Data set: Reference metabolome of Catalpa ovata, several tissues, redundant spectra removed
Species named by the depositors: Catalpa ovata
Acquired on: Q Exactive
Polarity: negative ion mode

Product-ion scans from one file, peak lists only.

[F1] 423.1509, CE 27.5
59.0125 = 1000
89.0232 = 793
85.0283 = 567
71.0126 = 542
363.1295 = 460
201.0764 = 383
119.0339 = 329
179.0553 = 299
113.0233 = 272
101.0231 = 252
165.0547 = 240
183.0663 = 157
157.0491 = 119
111.0442 = 98
161.0444 = 97
75.0075 = 93
364.1319 = 69
269.8239 = 66
260.8974 = 62
66.9338 = 59
202.8449 = 58

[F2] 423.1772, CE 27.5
243.1235 = 1000
59.0125 = 809
73.0282 = 665
118.9798 = 560
71.0125 = 433
101.0234 = 312
61.9870 = 289
89.0231 = 258
75.0074 = 252
113.0233 = 188
125.0962 = 176
244.1266 = 141
119.0340 = 140
165.0546 = 139
85.0283 = 131
161.0452 = 120
169.0867 = 111
199.1328 = 110
243.1015 = 105
150.0311 = 94
90.9847 = 89
195.0655 = 81
179.0556 = 78
87.0080 = 75
181.1212 = 75
291.1452 = 73
363.1659 = 70
219.9639 = 61

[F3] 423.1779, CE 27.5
71.0125 = 1000
59.0125 = 897
101.0233 = 848
85.0282 = 505
113.0233 = 492
89.0232 = 473
161.0446 = 347
73.0282 = 333
221.0661 = 227
119.0339 = 226
179.0551 = 214
83.0124 = 211
423.1824 = 211
99.0073 = 142
159.0293 = 99
95.0129 = 87
261.2072 = 86
111.0077 = 82
55.0175 = 80
87.0078 = 78
72.9918 = 75
75.0075 = 68
143.0342 = 65
57.0332 = 57
131.0343 = 51
255.2321 = 44
129.0183 = 42
263.0764 = 42

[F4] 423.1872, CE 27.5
423.1870 = 1000
291.1450 = 834
71.0125 = 590
59.0125 = 522
101.0232 = 508
113.0233 = 291
85.0282 = 283
73.0282 = 263
161.0447 = 239
89.0232 = 174
99.0076 = 142
83.0127 = 104
87.0074 = 74
159.0291 = 67
292.1467 = 63
119.0338 = 53
55.0175 = 48
95.0125 = 47
72.9917 = 42
57.0331 = 41
129.0910 = 39

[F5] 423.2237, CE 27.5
423.2234 = 1000
291.1815 = 777
101.0232 = 525
71.0126 = 508
59.0125 = 354
73.0282 = 297
85.0283 = 289
113.0234 = 209
161.0447 = 188
99.0077 = 144
83.0126 = 116
89.0232 = 95
292.1854 = 67
284.0331 = 59
95.0126 = 53
57.0333 = 51
55.0174 = 48
72.9917 = 36
159.0288 = 36

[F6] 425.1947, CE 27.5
59.0125 = 1000
101.0235 = 891
71.0125 = 707
89.0235 = 636
425.1950 = 540
73.0281 = 429
163.0391 = 427
75.0074 = 405
120.9951 = 378
135.0451 = 296
119.0492 = 273
85.0281 = 255
83.0125 = 242
113.0228 = 234
123.9018 = 205
59.0150 = 193
169.8840 = 169
81.0191 = 166

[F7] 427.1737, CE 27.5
209.1178 = 1000
227.1285 = 260
427.1728 = 180
83.0490 = 76
210.1213 = 75
78.9577 = 65
163.1121 = 57
110.9842 = 53
59.0126 = 49
185.0216 = 49
395.1466 = 45

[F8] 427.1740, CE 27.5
209.1178 = 1000
427.1731 = 305
78.9577 = 188
395.1476 = 184
227.1286 = 165
110.9842 = 149
167.0107 = 130
83.0490 = 85
210.1211 = 66
163.1121 = 63
59.0125 = 60

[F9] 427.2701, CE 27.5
59.0125 = 1000
293.2128 = 121

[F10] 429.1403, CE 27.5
145.0286 = 1000
429.1398 = 385
117.0335 = 240
163.0392 = 223
119.0492 = 138
59.0126 = 57
146.0321 = 57
71.0125 = 53
89.0232 = 43

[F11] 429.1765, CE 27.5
113.0233 = 1000
71.0125 = 470
59.0125 = 452
85.0282 = 344
89.0232 = 281
95.0126 = 145
161.0447 = 144
101.0233 = 112
119.0340 = 68
143.0340 = 46

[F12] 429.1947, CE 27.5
115.9196 = 1000
116.9197 = 59
172.9540 = 59
116.9275 = 55
99.9245 = 50

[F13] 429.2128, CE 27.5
59.0125 = 1000
89.0232 = 259
71.0125 = 219
101.0232 = 107
119.0340 = 98
113.0234 = 94
179.0554 = 56
161.0445 = 55
85.0282 = 53

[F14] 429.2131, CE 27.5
59.0125 = 1000
71.0125 = 195
89.0232 = 177
101.0233 = 114
113.0234 = 73
137.0236 = 69
119.0339 = 66
85.0283 = 52
179.0555 = 41

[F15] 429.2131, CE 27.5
59.0125 = 1000
89.0232 = 231
71.0125 = 192
101.0232 = 102
113.0232 = 92
119.0339 = 89
161.0448 = 42
179.0552 = 42

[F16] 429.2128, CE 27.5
59.0125 = 1000
89.0232 = 259
71.0125 = 219
101.0232 = 107
119.0340 = 98
113.0234 = 94
179.0554 = 56
161.0445 = 55
85.0282 = 53

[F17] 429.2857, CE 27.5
59.0125 = 1000
295.2285 = 101

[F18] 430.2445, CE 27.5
59.0125 = 1000
145.0285 = 206
61.9871 = 144
60.0158 = 107
152.9945 = 93
61.0167 = 90
295.2260 = 75
71.0126 = 73
285.2070 = 72
223.2074 = 63
89.0230 = 59
257.0726 = 56
127.1213 = 53
142.9112 = 52
301.9696 = 51

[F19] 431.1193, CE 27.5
137.0234 = 1000
431.1186 = 152

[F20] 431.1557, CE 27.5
89.0231 = 1000
59.0125 = 936
431.1587 = 848
71.0125 = 744
137.0234 = 527
101.0232 = 506
299.1133 = 466
113.0233 = 322
149.0447 = 301
119.0490 = 289
119.0339 = 272
191.0554 = 220
99.0075 = 188
93.0333 = 170
85.0281 = 152
131.0338 = 147
73.0282 = 113
179.0554 = 110
161.0443 = 99
233.0672 = 76
72.9920 = 59
58.0048 = 54
152.0109 = 53
137.0600 = 50
125.0237 = 47
300.1178 = 44
87.0074 = 43
83.0129 = 42

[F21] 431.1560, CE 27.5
59.0125 = 1000
209.0814 = 165
71.0126 = 86
194.0575 = 75
101.0233 = 66
179.0342 = 49

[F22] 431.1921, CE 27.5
251.1285 = 1000
59.0125 = 486
431.1913 = 378
207.1384 = 289
99.0440 = 253
71.0125 = 229
89.0231 = 207
101.0232 = 105
252.1322 = 82
113.0233 = 79
85.0282 = 75
119.0338 = 75
269.1397 = 58
189.1275 = 54

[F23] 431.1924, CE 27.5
251.1287 = 1000
59.0125 = 958
71.0126 = 373
89.0232 = 317
431.1882 = 227
207.1385 = 216
101.0232 = 194
99.0440 = 174
113.0234 = 148
119.0339 = 130
85.0283 = 87
252.1322 = 79
285.0398 = 55
161.0447 = 53

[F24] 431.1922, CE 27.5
269.1395 = 1000
59.0125 = 520
209.1177 = 371
99.0440 = 153
83.0126 = 139
71.0126 = 133
73.0282 = 132
431.1897 = 121
207.1386 = 116
101.0232 = 110
270.1428 = 77
371.1707 = 68
113.0234 = 67
225.1496 = 66
311.1508 = 57
251.1286 = 50
165.1274 = 47
89.0232 = 45

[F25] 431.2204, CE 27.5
152.9949 = 1000
78.9578 = 549
96.9684 = 60
431.2207 = 58
171.0057 = 47

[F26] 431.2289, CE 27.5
125.0963 = 1000
187.0970 = 869
431.2278 = 512
261.1346 = 208
97.0647 = 132
59.0126 = 76
123.0806 = 59
188.1004 = 47
57.0332 = 40

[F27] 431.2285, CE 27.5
59.0125 = 1000
71.0126 = 62
371.2070 = 51
101.0233 = 48
89.0232 = 47

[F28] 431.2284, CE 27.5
59.0125 = 1000
145.0284 = 134
89.0231 = 75
71.0124 = 51
101.0233 = 40

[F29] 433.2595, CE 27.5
145.0286 = 1000
433.2593 = 368
119.0492 = 245
163.0392 = 180
117.0335 = 159
287.2230 = 85
146.0320 = 52

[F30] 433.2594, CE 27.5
145.0285 = 1000
433.2593 = 369
119.0492 = 262
163.0392 = 184
117.0335 = 166
287.2228 = 80
146.0321 = 48

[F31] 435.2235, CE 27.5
59.0125 = 1000
99.0076 = 971
89.0232 = 856
71.0125 = 739
113.0233 = 548
191.0555 = 502
435.2231 = 490
149.0446 = 436
101.0232 = 343
73.0282 = 269
161.0447 = 238
119.0339 = 237
85.0282 = 196
131.0340 = 146
179.0551 = 88
95.0127 = 76
233.0663 = 68
143.0339 = 67
72.9917 = 46

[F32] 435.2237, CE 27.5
59.0125 = 1000
71.0125 = 42

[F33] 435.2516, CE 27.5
267.2328 = 1000
152.9949 = 785
78.9577 = 584
435.2511 = 205
167.0106 = 122
199.0371 = 109
110.9840 = 104
268.2365 = 91
185.0211 = 63
96.9682 = 51

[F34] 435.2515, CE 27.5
267.2327 = 1000
78.9577 = 120
152.9949 = 112
268.2362 = 102
435.2506 = 92
110.9842 = 51
167.0103 = 49

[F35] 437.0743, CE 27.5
111.0077 = 1000
437.0687 = 403
142.9978 = 234
112.9869 = 205
173.0084 = 112
99.0077 = 106
71.0126 = 62
57.0333 = 59
231.0317 = 56
145.0131 = 54
59.0124 = 53
101.0597 = 43
67.0175 = 41
101.0233 = 41
129.0186 = 41

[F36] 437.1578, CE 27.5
71.0125 = 1000
59.0125 = 852
101.0232 = 637
89.0232 = 573
305.1604 = 496
113.0233 = 486
99.0076 = 483
73.0282 = 408
201.1127 = 392
85.0282 = 390
191.0550 = 275
161.0443 = 274
119.0339 = 172
149.0443 = 154
83.0125 = 153
437.1551 = 143
75.0074 = 130
293.1236 = 127
57.0331 = 109
87.0075 = 93
335.1343 = 93
72.9916 = 88
143.0337 = 86
179.0549 = 75
55.0177 = 67
131.0343 = 67
125.0231 = 60
257.1400 = 55

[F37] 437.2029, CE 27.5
71.0126 = 1000
305.1606 = 741
59.0125 = 622
161.0446 = 621
101.0232 = 588
89.0232 = 550
113.0233 = 458
437.2034 = 431
99.0076 = 410
85.0283 = 370
73.0282 = 298
149.0447 = 232
401.1466 = 203
191.0555 = 195
131.0337 = 114
119.0341 = 104
143.1066 = 100
83.0126 = 93
159.0292 = 91
95.0131 = 83
201.1123 = 82
143.0342 = 78
57.0333 = 68
125.0234 = 65
87.0077 = 63
306.1659 = 58
233.0668 = 49
179.0559 = 44

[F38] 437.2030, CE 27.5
71.0125 = 1000
437.2029 = 990
305.1606 = 868
101.0232 = 810
59.0125 = 766
85.0283 = 508
89.0231 = 471
73.0282 = 439
113.0233 = 430
99.0075 = 407
161.0446 = 297
83.0126 = 202
191.0554 = 136
95.0125 = 112
119.0339 = 104
149.0445 = 104
57.0331 = 98
306.1649 = 91
147.0441 = 90
201.1124 = 88
72.9917 = 82
87.0074 = 80
75.0075 = 67
55.0175 = 66
159.0292 = 62
293.1237 = 48
131.0337 = 45
143.0342 = 43

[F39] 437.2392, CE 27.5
437.2390 = 1000
305.1968 = 836
101.0232 = 502
71.0125 = 486
59.0125 = 338
73.0282 = 290
85.0282 = 283
113.0233 = 206
161.0446 = 177
83.0126 = 135
99.0076 = 124
89.0232 = 85
55.0176 = 63
306.2010 = 57
95.0127 = 43
159.0288 = 43
57.0333 = 37

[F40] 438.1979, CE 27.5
61.9870 = 1000

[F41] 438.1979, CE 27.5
61.9870 = 1000
375.2015 = 88

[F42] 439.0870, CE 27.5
96.9684 = 1000
78.9577 = 601
96.9591 = 218

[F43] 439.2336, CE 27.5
59.0125 = 1000
71.0125 = 102
113.0233 = 59
101.0232 = 50
89.0232 = 48

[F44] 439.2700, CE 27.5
277.2172 = 1000
161.0447 = 173
278.2211 = 110
85.0282 = 50
59.0124 = 40

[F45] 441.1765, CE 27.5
441.1763 = 1000
261.1129 = 461
59.0125 = 435
217.1228 = 416
71.0125 = 360
89.0232 = 247
101.0232 = 194
189.1277 = 162
119.0338 = 119
113.0232 = 106
85.0281 = 51
262.1165 = 50
243.1022 = 45
161.0446 = 43
173.1326 = 41
72.9917 = 38
218.1254 = 36
148.0519 = 32
179.0553 = 31
209.0718 = 28
163.0752 = 24
83.0125 = 22
382.1044 = 21
58.0045 = 20

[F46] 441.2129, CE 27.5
59.0125 = 1000
237.1492 = 849
139.1119 = 714
193.1590 = 289
441.2134 = 132
71.0125 = 79
238.1524 = 68
73.0283 = 62
101.0233 = 56

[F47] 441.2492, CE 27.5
59.0125 = 1000

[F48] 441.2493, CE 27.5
59.0125 = 1000
69.0333 = 214

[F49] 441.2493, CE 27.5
59.0125 = 1000
289.1816 = 49
307.1918 = 46

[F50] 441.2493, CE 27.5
59.0125 = 1000
71.0126 = 52

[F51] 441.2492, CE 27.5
59.0125 = 1000
237.1493 = 255
139.1120 = 236
193.1591 = 87
71.0126 = 55
